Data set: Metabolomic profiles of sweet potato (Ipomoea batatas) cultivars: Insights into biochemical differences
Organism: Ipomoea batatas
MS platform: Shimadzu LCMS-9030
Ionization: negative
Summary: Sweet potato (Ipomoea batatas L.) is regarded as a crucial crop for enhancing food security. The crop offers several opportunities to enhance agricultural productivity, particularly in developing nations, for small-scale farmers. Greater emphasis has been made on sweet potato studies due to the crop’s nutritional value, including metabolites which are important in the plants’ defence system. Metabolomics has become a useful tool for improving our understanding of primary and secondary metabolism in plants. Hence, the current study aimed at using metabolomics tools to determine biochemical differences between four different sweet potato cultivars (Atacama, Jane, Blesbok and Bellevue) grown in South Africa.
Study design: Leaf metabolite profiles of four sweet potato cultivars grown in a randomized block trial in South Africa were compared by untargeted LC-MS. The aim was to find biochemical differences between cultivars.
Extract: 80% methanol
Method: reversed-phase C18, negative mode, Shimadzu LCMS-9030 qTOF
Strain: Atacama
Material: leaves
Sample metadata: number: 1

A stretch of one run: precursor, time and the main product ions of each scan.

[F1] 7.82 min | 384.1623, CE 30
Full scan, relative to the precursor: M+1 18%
{"mz_values": [255.2336], "intensity_values": [100.0]}

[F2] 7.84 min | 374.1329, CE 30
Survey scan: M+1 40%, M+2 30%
{"mz_values": [103.9102, 118.8987, 135.9040], "intensity_values": [38.4, 43.4, 100.0]}

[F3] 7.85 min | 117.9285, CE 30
{"mz_values": [100.9249, 101.9241], "intensity_values": [100.0, 36.7]}

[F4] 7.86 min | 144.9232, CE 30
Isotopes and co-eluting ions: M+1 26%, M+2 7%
{"mz_values": [100.9343], "intensity_values": [100.0]}

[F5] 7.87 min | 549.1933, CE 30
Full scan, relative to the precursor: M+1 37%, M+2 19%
{"mz_values": [164.9062, 178.9237, 193.9075, 194.9154, 266.9369, 549.1934], "intensity_values": [51.6, 19.1, 100.0, 57.1, 31.4, 78.4]}

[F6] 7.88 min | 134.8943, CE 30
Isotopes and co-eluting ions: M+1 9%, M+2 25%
{"mz_values": [130.7455], "intensity_values": [100.0]}

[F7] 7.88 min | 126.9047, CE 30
{"mz_values": [126.9056], "intensity_values": [100.0]}

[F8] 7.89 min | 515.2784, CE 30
{"mz_values": [135.0443, 173.0450, 179.0344, 191.0554, 279.2346, 347.2611], "intensity_values": [11.7, 21.4, 36.8, 24.5, 24.1, 100.0]}

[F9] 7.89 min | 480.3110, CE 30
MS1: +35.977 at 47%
{"mz_values": [152.9962, 480.3091], "intensity_values": [97.7, 100.0]}

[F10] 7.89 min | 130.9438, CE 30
{"mz_values": [100.9336], "intensity_values": [100.0]}

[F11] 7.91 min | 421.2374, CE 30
{"mz_values": [185.0223], "intensity_values": [100.0]}

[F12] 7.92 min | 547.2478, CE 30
{"mz_values": [254.1502, 281.2492, 379.2860], "intensity_values": [17.3, 70.9, 100.0]}

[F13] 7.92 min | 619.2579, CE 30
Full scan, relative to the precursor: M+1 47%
{"mz_values": [138.4542, 518.1999, 533.2170], "intensity_values": [13.9, 100.0, 61.6]}

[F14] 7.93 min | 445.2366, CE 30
{"mz_values": [277.2176], "intensity_values": [100.0]}

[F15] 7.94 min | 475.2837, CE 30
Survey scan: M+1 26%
{"mz_values": [307.2650], "intensity_values": [100.0]}

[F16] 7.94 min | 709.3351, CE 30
{"mz_values": [193.0503, 349.2757, 517.2953], "intensity_values": [43.9, 100.0, 39.3]}

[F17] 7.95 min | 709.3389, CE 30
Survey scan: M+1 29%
{"mz_values": [192.0431, 193.0523, 347.2606, 349.2734, 364.0327, 517.2970], "intensity_values": [31.2, 47.9, 33.5, 100.0, 10.4, 81.9]}

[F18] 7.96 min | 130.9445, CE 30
{"mz_values": [100.9330], "intensity_values": [100.0]}

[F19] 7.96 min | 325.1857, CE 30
{"mz_values": [183.0121, 325.1875], "intensity_values": [96.8, 100.0]}

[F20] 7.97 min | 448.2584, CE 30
{"mz_values": [280.2367], "intensity_values": [100.0]}

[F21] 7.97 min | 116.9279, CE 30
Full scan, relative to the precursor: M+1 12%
{"mz_values": [100.9267], "intensity_values": [100.0]}

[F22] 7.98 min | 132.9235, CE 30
{"mz_values": [100.9340], "intensity_values": [100.0]}

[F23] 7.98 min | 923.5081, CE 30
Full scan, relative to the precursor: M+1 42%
{"mz_values": [152.9966, 171.0051, 923.5072], "intensity_values": [40.1, 37.5, 100.0]}

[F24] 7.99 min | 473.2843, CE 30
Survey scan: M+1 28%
{"mz_values": [225.5253, 473.2834], "intensity_values": [5.3, 100.0]}

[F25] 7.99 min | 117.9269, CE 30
{"mz_values": [100.9252], "intensity_values": [100.0]}

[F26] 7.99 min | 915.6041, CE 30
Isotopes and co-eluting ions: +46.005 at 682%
{"mz_values": [914.5838], "intensity_values": [100.0]}

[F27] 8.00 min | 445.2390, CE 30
{"mz_values": [277.2172], "intensity_values": [100.0]}

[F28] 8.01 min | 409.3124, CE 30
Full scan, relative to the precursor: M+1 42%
{"mz_values": [335.2390, 409.3122], "intensity_values": [10.0, 100.0]}

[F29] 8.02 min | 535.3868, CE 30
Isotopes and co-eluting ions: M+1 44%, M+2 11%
{"mz_values": [489.3783], "intensity_values": [100.0]}

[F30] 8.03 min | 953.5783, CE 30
{"mz_values": [915.3683, 953.5662], "intensity_values": [17.6, 100.0]}
